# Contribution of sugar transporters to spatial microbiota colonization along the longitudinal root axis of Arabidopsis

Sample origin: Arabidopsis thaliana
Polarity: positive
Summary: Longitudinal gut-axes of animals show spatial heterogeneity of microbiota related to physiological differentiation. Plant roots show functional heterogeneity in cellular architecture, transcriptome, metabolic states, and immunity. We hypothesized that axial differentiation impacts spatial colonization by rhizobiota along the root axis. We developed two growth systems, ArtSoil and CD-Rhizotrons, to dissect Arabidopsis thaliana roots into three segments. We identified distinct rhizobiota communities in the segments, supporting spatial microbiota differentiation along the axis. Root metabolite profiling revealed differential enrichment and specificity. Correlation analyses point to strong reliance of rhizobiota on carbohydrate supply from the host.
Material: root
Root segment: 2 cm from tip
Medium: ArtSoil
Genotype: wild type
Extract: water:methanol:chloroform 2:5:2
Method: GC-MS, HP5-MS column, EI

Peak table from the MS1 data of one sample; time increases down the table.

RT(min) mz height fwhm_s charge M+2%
22.90 356.088 2.3e3 9 - -
22.90 195.063 2.1e3 7 - -
22.91 403.063 2.3e3 9 - -
22.92 297.148 9.0e3 2 1 12
22.92 332.082 1.9e3 24 - -
22.93 217.106 2.1e3 2 - -
22.96 343.051 3.3e3 14 - -
22.96 269.055 2.3e3 6 - -
22.97 329.050 2.4e3 11 - -
22.97 119.004 2.9e3 15 - -
22.99 217.108 2.1e3 4 - -
23.00 204.109 2.2e3 6 - -
23.00 328.051 2.5e3 2 - -
23.02 406.104 2.4e3 25 - -
23.04 403.062 2.1e3 3 - -
23.04 221.094 1.9e3 3 - -
23.06 297.147 2.7e3 2 1 -
23.06 403.066 2.3e3 1 - -
23.06 217.108 1.9e3 2 - -
23.08 328.050 3.2e3 2 - -
23.09 329.046 2.1e3 1 - -
23.10 119.007 2.1e3 2 - -
23.12 225.055 3.1e3 92 - -
23.13 210.040 1.8e3 13 - -
23.13 403.065 2.3e3 5 - -
23.14 327.044 7.9e3 34 - -
23.15 328.047 2.9e3 5 - -
23.15 119.005 2.9e3 5 - -
23.15 343.047 3.1e3 2 - -
23.16 342.344 4.8e3 2 - -
23.16 67.057 3.7e3 3 - -
23.16 117.075 2.9e3 2 - -
23.16 123.122 2.3e3 3 - -
23.16 215.188 1.9e3 2 - -
23.16 177.172 1.9e3 2 - -
23.16 105.075 7.2e3 2 - -
23.16 91.059 7.0e3 3 - -
23.16 107.091 6.1e3 2 - -
23.16 255.224 5.6e3 2 1 -
23.16 93.074 5.3e3 2 - -
23.16 133.107 5.2e3 2 - -
23.16 159.124 4.7e3 2 - -
23.16 213.175 4.0e3 2 - -
23.16 149.138 3.9e3 2 1 -
23.16 163.156 3.7e3 2 - -
23.16 69.073 3.6e3 3 - -
23.16 457.410 3.4e3 2 1 12
23.16 157.108 2.0e3 2 - -
23.16 472.434 1.2e4 2 1 14
23.16 367.355 9.4e3 2 1 -
23.16 95.090 8.8e3 2 - -
23.16 145.108 7.1e3 2 - -
23.16 121.107 6.7e3 2 - -
23.16 81.074 6.4e3 2 1 -
23.16 119.091 6.2e3 2 - -
23.16 109.106 4.7e3 2 1 -
23.16 161.140 4.7e3 2 - -
23.16 135.122 4.4e3 2 - -
23.16 143.094 3.9e3 2 - -
23.16 160.132 3.9e3 2 - -
23.16 261.271 3.6e3 2 1 -
23.16 120.098 3.5e3 2 - -
23.16 173.141 2.9e3 2 - -
23.16 203.189 2.7e3 2 - -
23.16 71.089 2.7e3 2 - -
23.16 97.105 2.6e3 2 - -
23.16 83.090 2.6e3 2 - -
23.16 217.206 2.5e3 2 1 -
23.16 155.096 2.1e3 2 - -
23.16 146.113 2.0e3 2 - -
23.16 207.217 2.0e3 4 - -
23.17 132.098 1.9e3 2 - -
23.17 193.006 3.7e3 3 - -
23.18 176.995 3.2e3 133 - -
23.18 329.050 2.5e3 7 1 -
23.18 162.979 2.3e3 51 - -
23.18 126.021 2.1e3 27 - -
23.18 343.052 3.0e3 5 - -
23.19 217.110 3.5e3 4 - -
23.19 258.131 5.0e3 2 1 9
23.19 159.076 2.2e3 2 - -
23.19 232.126 2.0e3 2 - -
23.19 257.123 2.5e3 1 - -
23.20 195.062 2.2e3 13 - -
23.21 328.052 2.6e3 2 - -
23.21 209.041 9.1e3 118 - -
23.21 268.040 1.8e3 3 - -
23.22 251.003 1.8e3 12 - -
23.24 329.054 2.5e3 3 - -
23.24 193.006 3.6e3 7 - -
23.24 329.049 2.5e3 1 - -
23.24 222.096 1.8e3 2 - -
23.25 221.096 8.2e3 3 - -
23.25 295.118 4.1e3 2 - -
23.25 369.138 3.0e3 3 1 27
23.25 195.060 2.1e3 3 - -
23.25 369.142 2.8e3 2 1 29
23.25 403.063 2.3e3 4 - -
23.26 269.054 2.2e3 13 - -
23.27 217.105 1.8e3 2 - -
23.28 403.061 2.2e3 2 - -
23.29 327.049 7.6e3 2 - -
23.29 343.055 3.1e3 6 - -
23.30 266.035 2.0e3 11 - -
23.31 269.052 2.2e3 2 - -
23.31 406.104 2.4e3 23 - -
23.31 195.063 1.9e3 5 - -
23.31 97.003 1.8e3 14 - -
23.32 403.065 2.1e3 3 - -
23.34 176.997 3.0e3 2 1 -
23.35 80.058 2.0e3 2 - -
23.35 354.346 5.2e3 2 - -
23.35 185.142 3.7e3 2 - -
23.35 149.138 3.7e3 2 1 -
23.35 201.173 2.9e3 2 - -
23.35 241.207 2.5e3 2 - -
23.35 239.191 2.3e3 2 - -
23.35 197.139 2.2e3 2 - -
23.35 115.060 2.1e3 3 - -
23.35 94.081 1.8e3 2 - -
23.35 133.107 1.3e4 2 1 -
23.35 105.075 1.3e4 2 1 -
23.35 91.059 1.2e4 2 - -
23.35 145.109 1.2e4 2 - -
23.35 119.091 1.0e4 2 - -
23.35 253.208 9.7e3 2 - -
23.35 131.091 9.4e3 2 - -
23.35 95.090 9.2e3 2 - -
23.35 93.074 9.0e3 2 - -
23.35 107.091 8.9e3 2 - -
23.35 213.175 8.0e3 2 - -
23.35 67.058 8.0e3 2 - -
23.35 355.353 8.0e3 2 1 -
23.35 161.141 6.2e3 2 1 -
23.35 173.141 6.0e3 2 - -
23.35 121.107 5.9e3 2 - -
23.35 109.106 5.8e3 2 - -
23.35 282.248 5.2e3 2 - -
23.35 372.303 4.4e3 2 1 -
23.35 469.409 4.2e3 2 1 12
23.35 193.005 3.9e3 7 - -
23.35 120.098 3.7e3 2 - -
23.35 155.095 3.5e3 2 - -
23.35 171.126 3.4e3 2 - -
23.35 158.116 3.3e3 2 - -
23.35 271.255 3.3e3 2 - -
23.35 71.089 3.3e3 2 - -
23.35 146.114 3.2e3 2 - -
23.35 352.328 3.0e3 2 - -
23.35 283.252 3.0e3 2 - -
23.35 148.124 2.8e3 1 - -
23.35 328.048 2.8e3 14 - -
23.35 187.158 2.7e3 2 - -
23.35 267.224 2.6e3 2 - -
23.35 169.111 2.5e3 2 - -
23.35 132.097 2.4e3 2 - -
23.35 96.096 2.3e3 2 - -
23.35 229.206 2.2e3 2 - -
23.35 296.262 2.2e3 2 - -
23.35 295.257 2.2e3 2 - -
23.35 175.157 2.2e3 2 - -
23.35 195.065 2.1e3 2 - -
23.35 353.339 2.1e3 2 - -
23.35 144.099 2.1e3 2 - -
23.35 225.175 2.0e3 2 - -
23.35 103.061 1.8e3 5 - -
23.35 357.087 1.8e3 4 - -
23.36 159.125 1.3e4 2 - -
23.36 69.073 1.2e4 2 1 -
23.36 379.356 1.1e4 2 1 -
23.36 351.323 6.9e3 2 - -
23.36 97.106 6.1e3 2 1 -
23.36 143.093 6.0e3 2 - -
23.36 157.109 5.8e3 2 - -
23.36 215.190 5.4e3 2 1 -
23.36 199.158 4.6e3 2 - -
23.36 135.122 4.6e3 2 1 -
23.36 117.075 4.5e3 2 - -
23.36 254.213 4.5e3 2 - -
23.36 343.262 4.3e3 2 - -
23.36 211.160 3.8e3 2 - -
23.36 257.239 3.7e3 2 1 -
23.36 281.236 3.6e3 1 - -
23.36 160.130 3.4e3 2 - -
23.36 123.123 3.3e3 2 - -
23.36 228.198 2.9e3 2 - -
23.36 227.190 2.8e3 2 - -
23.36 344.269 2.4e3 2 - -
23.36 137.139 2.3e3 2 - -
23.36 189.174 2.2e3 2 1 -
23.36 243.222 2.0e3 2 1 -
23.36 309.274 1.9e3 2 - -
23.36 212.166 1.9e3 2 - -
23.36 217.206 1.9e3 1 - -
23.36 332.082 2.1e3 31 - -
23.36 92.065 1.9e3 2 - -
23.36 217.106 1.8e3 2 - -
23.37 269.054 2.1e3 5 - -
23.37 197.088 2.6e3 118 - -
23.38 346.104 2.9e3 129 1 -
23.39 503.134 1.9e3 20 - -
23.41 162.980 1.8e3 2 - -
23.41 343.052 3.0e3 10 - -
23.44 217.107 1.9e3 6 - -
23.47 329.050 2.8e3 16 - -
23.50 269.054 2.2e3 4 - -
23.51 156.012 2.3e3 2 - -
23.53 209.040 9.2e3 66 - -
23.54 356.088 4.7e3 4 - -
23.54 251.003 1.9e3 7 - -
23.54 217.108 1.8e3 8 - -
23.55 197.086 2.5e3 3 - -
23.55 221.095 8.1e3 3 1 17
23.55 325.006 3.9e3 132 - -
23.55 503.133 3.8e3 4 1 40
23.55 431.110 3.3e3 6 1 16
23.55 295.117 2.2e3 3 - -
23.56 357.087 3.3e3 4 1 -
23.56 343.051 3.4e3 5 - -
23.56 327.044 8.2e3 25 - -
23.56 267.021 5.7e3 83 - -
23.57 403.063 2.5e3 17 - -
23.57 406.103 2.0e3 6 - -
23.57 269.055 2.3e3 1 - -
23.58 195.060 2.1e3 2 - -
23.59 269.051 2.3e3 1 - -
23.60 266.035 2.2e3 32 - -
23.61 403.069 1.8e3 1 - -
23.62 162.978 2.1e3 22 - -
23.63 193.005 4.0e3 16 - -
23.65 269.053 2.3e3 6 - -
23.71 156.014 2.9e3 142 - -
23.73 329.048 2.7e3 14 - -
23.74 117.076 1.2e4 2 - -
23.74 155.096 1.0e4 2 - -
23.74 146.115 9.0e3 2 - -
23.74 199.158 7.4e3 2 - -
23.74 134.114 7.0e3 2 - -
23.74 329.336 6.7e3 2 1 -
23.74 185.141 6.4e3 2 - -
23.74 354.346 5.9e3 2 - -
23.74 187.157 5.4e3 2 - -
23.74 137.139 5.2e3 2 - -
23.74 214.180 4.8e3 2 - -
23.74 136.129 4.5e3 2 - -
23.74 118.082 4.3e3 2 - -
23.74 115.061 4.1e3 2 - -
23.74 287.287 4.0e3 2 - -
23.74 92.065 3.6e3 2 - -
23.74 61.014 3.4e3 4 - -
23.74 283.256 3.3e3 2 - -
23.74 241.207 3.3e3 2 - -
23.74 234.246 3.1e3 2 - -
23.74 207.220 3.0e3 3 - -
23.74 345.279 2.7e3 2 1 -
23.74 103.060 2.6e3 3 - -
23.74 142.085 2.6e3 2 - -
23.74 181.112 2.6e3 2 - -
23.74 205.205 2.4e3 2 - -
23.74 183.126 2.4e3 3 - -
23.74 141.078 2.2e3 2 - -
23.74 150.142 2.1e3 2 - -
23.74 99.121 1.9e3 2 - -
23.74 173.141 1.5e4 2 - -
23.74 149.139 1.4e4 2 1 -
23.74 120.099 1.4e4 2 - -
23.74 71.089 1.1e4 2 1 -
23.74 203.189 1.1e4 2 1 -
23.74 217.206 1.1e4 2 1 -
23.74 123.123 1.0e4 2 1 -
23.74 157.109 9.7e3 2 - -
23.74 97.106 9.5e3 2 1 -
23.74 85.105 9.4e3 2 - -
23.74 175.157 8.9e3 2 - -
23.74 148.129 8.8e3 2 - -
23.74 215.190 8.2e3 2 - -
23.74 189.173 8.0e3 2 1 -
23.74 177.172 7.9e3 2 1 -
23.74 111.122 7.4e3 2 1 -
23.74 355.352 7.4e3 2 - -
23.74 201.174 6.9e3 2 - -
23.74 171.125 6.5e3 2 - -
23.74 132.098 6.4e3 2 - -
23.74 106.081 6.3e3 2 - -
23.74 259.255 5.9e3 2 1 -
23.74 245.238 5.8e3 2 1 -
23.74 247.253 5.7e3 2 - -
23.74 162.147 5.5e3 2 - -
23.74 108.097 5.5e3 2 - -
23.74 229.206 5.3e3 2 1 -
23.74 158.115 5.0e3 2 - -
23.74 227.190 4.8e3 2 - -
23.74 303.318 4.4e3 2 1 -
23.74 94.081 4.1e3 2 - -
23.74 367.354 4.1e3 2 - -
23.74 273.272 4.1e3 2 - -
23.74 228.198 4.1e3 2 - -
23.74 197.141 3.7e3 2 - -
23.74 169.111 3.5e3 2 - -
23.74 288.294 3.4e3 2 - -
23.74 231.222 3.3e3 2 1 -
23.74 343.053 3.0e3 8 - -
23.74 80.059 2.9e3 2 - -
23.74 233.238 2.9e3 2 - -
23.74 216.195 2.8e3 2 - -
23.74 165.170 2.5e3 2 - -
23.74 484.431 2.4e3 2 - -
23.74 196.136 2.3e3 2 - -
23.74 221.237 2.3e3 2 - -
23.74 341.337 2.3e3 2 - -
23.74 186.148 2.2e3 2 - -
23.74 370.376 2.2e3 2 - -
23.74 101.047 2.1e3 2 - -
23.74 176.160 2.1e3 2 - -
23.74 235.254 2.1e3 2 - -
23.74 219.220 2.0e3 2 - -
23.74 301.304 2.0e3 2 - -
23.74 154.085 2.0e3 51 - -
23.74 179.188 1.8e3 2 - -
23.74 339.320 1.8e3 2 - -
23.74 83.090 9.3e3 2 1 -
23.74 144.099 5.9e3 2 - -
23.74 261.270 5.7e3 2 1 -
23.74 368.361 4.8e3 2 1 -
23.74 174.147 4.7e3 2 - -
23.74 191.188 3.9e3 2 1 -
23.74 200.165 3.9e3 2 - -
23.74 125.138 3.7e3 2 - -
23.74 395.387 3.5e3 2 - -
23.74 273.270 3.5e3 1 - -
23.74 302.311 3.0e3 2 - -
23.74 172.132 2.7e3 2 - -
23.74 156.099 2.6e3 3 - -
23.74 406.104 2.4e3 15 - -
23.74 353.340 2.4e3 2 - -
23.74 128.068 2.3e3 2 - -
23.74 253.206 2.3e3 2 - -
23.74 182.120 1.9e3 3 - -
23.74 195.061 1.8e3 4 - -
23.75 327.045 8.6e3 14 1 -
23.75 274.278 3.4e3 2 - -
23.75 151.155 3.0e3 2 - -
23.75 116.067 2.1e3 2 - -
23.75 193.007 3.7e3 4 1 -
23.76 403.063 2.3e3 17 1 -
23.77 115.009 2.0e3 108 - -
23.77 197.087 2.8e3 28 - -
23.77 356.088 2.2e3 6 - -
23.78 193.005 3.9e3 4 - -
23.78 126.021 1.8e3 24 - -
23.79 80.051 2.0e3 7 - -
23.80 217.108 1.8e3 7 - -
23.82 315.046 1.8e3 3 - -
23.83 255.030 3.0e3 57 - -
23.85 269.054 2.2e3 10 - -
23.85 406.103 2.3e3 70 - -
23.85 315.048 2.0e3 19 - -
23.86 195.061 1.9e3 1 - -
23.86 329.051 2.6e3 7 - -
23.89 343.052 3.2e3 11 - -
23.89 195.064 2.0e3 3 - -
23.90 325.005 3.6e3 25 - -
23.95 503.135 2.2e3 3 - -
23.95 328.045 2.8e3 3 - -
23.96 195.062 1.9e3 7 - -
23.97 328.053 2.6e3 2 - -
23.98 403.061 2.4e3 5 - -
23.99 356.089 2.8e3 23 - -
24.00 193.005 3.9e3 7 - -
24.01 327.044 7.9e3 20 - -
24.01 431.110 2.2e3 11 - -
24.04 343.051 2.9e3 1 - -
24.04 251.004 1.8e3 13 - -
24.05 343.055 2.8e3 3 - -
24.07 255.030 3.2e3 20 - -
24.07 328.047 2.7e3 14 - -
24.12 193.003 3.9e3 4 - -
24.13 269.055 2.5e3 6 - -
24.14 431.108 2.3e3 13 - -
24.15 346.103 3.0e3 53 - -
24.15 266.035 1.8e3 16 - -
24.18 80.051 1.8e3 73 - -
24.19 269.049 2.2e3 3 - -
24.20 193.006 3.8e3 13 - -
24.21 369.138 2.1e3 3 - -
24.21 266.033 1.9e3 7 - -
24.21 357.086 1.8e3 7 - -
24.21 221.094 5.7e3 4 1 -
24.21 295.117 2.9e3 3 - -
24.22 267.019 5.1e3 7 - -
24.22 403.062 2.4e3 19 - -
24.22 195.061 2.0e3 6 - -
24.22 210.041 1.9e3 5 - -
24.23 343.052 2.8e3 1 - -
24.23 328.043 2.6e3 2 - -
24.25 97.003 1.9e3 46 - -
24.26 343.051 2.8e3 12 - -
24.26 269.055 2.2e3 5 - -
24.29 193.002 3.8e3 3 - -
24.29 195.061 1.9e3 2 - -
